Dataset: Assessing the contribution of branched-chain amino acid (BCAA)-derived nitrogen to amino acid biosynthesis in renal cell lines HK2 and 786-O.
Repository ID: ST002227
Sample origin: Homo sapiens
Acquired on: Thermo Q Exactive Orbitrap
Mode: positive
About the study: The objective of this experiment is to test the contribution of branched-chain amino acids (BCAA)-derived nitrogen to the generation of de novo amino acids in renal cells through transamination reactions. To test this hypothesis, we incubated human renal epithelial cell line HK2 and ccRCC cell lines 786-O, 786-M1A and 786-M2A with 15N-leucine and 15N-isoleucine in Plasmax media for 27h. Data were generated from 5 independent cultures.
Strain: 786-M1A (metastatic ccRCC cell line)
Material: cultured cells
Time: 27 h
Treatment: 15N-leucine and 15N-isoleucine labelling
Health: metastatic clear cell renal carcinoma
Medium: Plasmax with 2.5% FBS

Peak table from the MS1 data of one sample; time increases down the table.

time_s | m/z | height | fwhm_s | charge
541 | 177.069 | 1.8e5 | 18 | -
541 | 392.287 | 1.2e5 | 105 | -
541 | 609.119 | 1.2e5 | 10 | -
541 | 184.081 | 9.7e4 | 10 | -
541 | 486.101 | 9.5e4 | 14 | -
541 | 734.133 | 8.9e4 | 8 | -
542 | 143.048 | 7.5e5 | 16 | -
542 | 421.598 | 1.3e5 | 10 | -
542 | 101.107 | 1.1e5 | 24 | -
542 | 607.535 | 9.6e4 | 9 | -
542 | 147.080 | 8.7e4 | 38 | -
543 | 484.105 | 9.0e5 | 15 | -
543 | 212.086 | 3.2e5 | 39 | -
543 | 90.091 | 2.3e5 | 121 | -
543 | 127.019 | 2.0e5 | 15 | -
543 | 401.194 | 1.4e5 | 18 | -
543 | 423.182 | 1.4e5 | 27 | -
543 | 240.170 | 1.3e5 | 97 | -
543 | 210.170 | 1.3e5 | 30 | -
543 | 212.011 | 1.1e5 | 28 | -
543 | 308.090 | 9.7e4 | 22 | -
543 | 212.181 | 8.3e4 | 8 | -
544 | 157.170 | 7.2e5 | 128 | -
544 | 98.984 | 6.5e5 | 10 | -
544 | 276.195 | 6.2e5 | 132 | -
544 | 279.158 | 4.4e5 | 125 | -
544 | 506.087 | 2.9e5 | 22 | -
544 | 126.007 | 2.8e5 | 10 | -
544 | 212.064 | 2.3e5 | 23 | -
544 | 212.128 | 1.7e5 | 13 | -
544 | 212.081 | 1.6e5 | 25 | -
544 | 149.999 | 1.1e5 | 15 | -
544 | 125.982 | 1.1e5 | 11 | -
544 | 382.200 | 1.0e5 | 18 | -
544 | 131.106 | 8.6e4 | 84 | -
546 | 545.029 | 2.1e5 | 20 | -
546 | 388.226 | 1.7e5 | 99 | -
546 | 306.180 | 1.5e5 | 73 | -
546 | 244.117 | 1.3e5 | 17 | -
546 | 116.107 | 1.1e5 | 19 | -
